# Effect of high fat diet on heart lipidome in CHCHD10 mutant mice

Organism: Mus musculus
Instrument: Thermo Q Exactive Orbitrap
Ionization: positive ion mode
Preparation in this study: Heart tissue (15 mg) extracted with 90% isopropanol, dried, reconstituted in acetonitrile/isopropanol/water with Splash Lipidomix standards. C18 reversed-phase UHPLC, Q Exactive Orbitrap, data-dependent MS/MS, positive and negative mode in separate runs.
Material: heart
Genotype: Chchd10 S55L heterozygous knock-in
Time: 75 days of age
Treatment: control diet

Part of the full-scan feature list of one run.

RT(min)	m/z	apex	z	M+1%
27.53	790.537	1.8e6	1	53
27.53	904.590	1.4e6	1	58
27.53	792.588	1.4e6	1	55
27.53	898.784	1.3e6	1	75
27.53	790.573	1.3e6	1	58
27.53	742.537	1.2e6	1	46
27.53	787.666	1.1e6	1	45
27.53	848.768	1.1e6	1	58
27.53	813.686	1.0e6	1	51
27.53	766.573	1.0e6	1	58
27.53	716.521	1.0e6	1	43
27.53	774.538	9.8e5	1	56
27.53	753.613	9.7e5	1	50
27.53	836.546	9.7e5	1	43
27.53	638.571	9.6e5	1	37
27.53	759.636	9.4e5	1	46
27.53	740.522	9.4e5	1	54
27.53	772.584	9.3e5	1	59
27.53	872.769	9.2e5	1	70
27.53	856.579	9.2e5	1	55
27.53	816.574	9.1e5	1	55
27.53	850.783	9.1e5	1	61
27.53	926.814	8.8e5	1	60
27.53	928.830	8.8e5	1	63
27.53	780.551	8.7e5	1	48
27.53	800.578	8.5e5	1	50
27.53	931.908	8.2e5	1	14
27.53	636.555	8.1e5	1	49
27.53	776.556	8.1e5	1	54
27.53	627.534	8.0e5	1	65
27.53	812.654	8.0e5	1	28
27.53	930.846	7.6e5	1	55
27.53	577.518	7.4e5	1	37
27.53	732.553	7.3e5	-	-
27.53	924.799	7.3e5	1	59
27.53	603.534	7.1e5	1	33
27.53	768.588	6.8e5	1	36
27.53	931.708	6.6e5	1	34
27.53	794.603	6.3e5	-	-
27.53	815.697	6.1e5	1	36
27.53	922.784	6.1e5	1	44
27.53	757.621	6.0e5	-	-
27.53	565.566	6.0e5	1	21
27.53	796.583	5.9e5	1	51
27.53	932.109	5.8e5	-	-
27.53	718.536	5.7e5	-	-
27.53	802.593	5.6e5	1	49
27.53	840.572	5.6e5	1	37
27.53	537.535	5.1e5	-	-
27.53	824.551	5.0e5	1	50
27.53	788.543	4.8e5	1	44
27.53	659.500	4.8e5	1	42
27.53	752.558	4.8e5	-	-
27.53	756.552	4.7e5	-	-
27.53	746.605	4.7e5	1	31
27.53	800.615	4.6e5	1	46
27.53	887.564	4.5e5	-	-
27.53	744.588	4.5e5	1	45
27.53	634.540	4.5e5	1	38
27.53	838.558	4.3e5	1	63
27.53	814.562	4.2e5	-	-
27.53	829.796	4.2e5	1	59
27.53	610.540	4.2e5	1	42
27.53	896.766	4.2e5	1	55
27.53	812.543	4.1e5	1	56
27.53	842.589	4.0e5	-	-
27.53	742.573	3.9e5	-	-
27.53	1164.384	3.9e5	2	107
27.53	513.537	3.9e5	-	-
27.53	785.651	3.8e5	-	-
27.53	872.558	3.8e5	-	-
27.53	950.813	3.7e5	1	54
27.53	662.571	3.7e5	1	46
27.53	952.827	3.7e5	1	55
27.53	846.753	3.5e5	1	65
27.53	531.547	3.5e5	-	-
27.53	801.683	3.5e5	1	33
27.53	612.556	3.5e5	-	-
27.53	811.666	3.5e5	-	-
27.53	1165.136	3.2e5	-	-
27.53	866.588	3.2e5	-	-
27.53	720.588	3.0e5	-	-
27.53	796.626	2.9e5	-	-
27.57	832.583	1.9e6	1	75
27.57	524.371	1.3e6	1	23
27.57	496.339	1.2e6	-	-
27.57	703.574	1.1e6	1	54
27.57	830.568	5.1e5	1	35
27.57	522.355	4.9e5	-	-
27.57	828.546	3.1e5	1	69
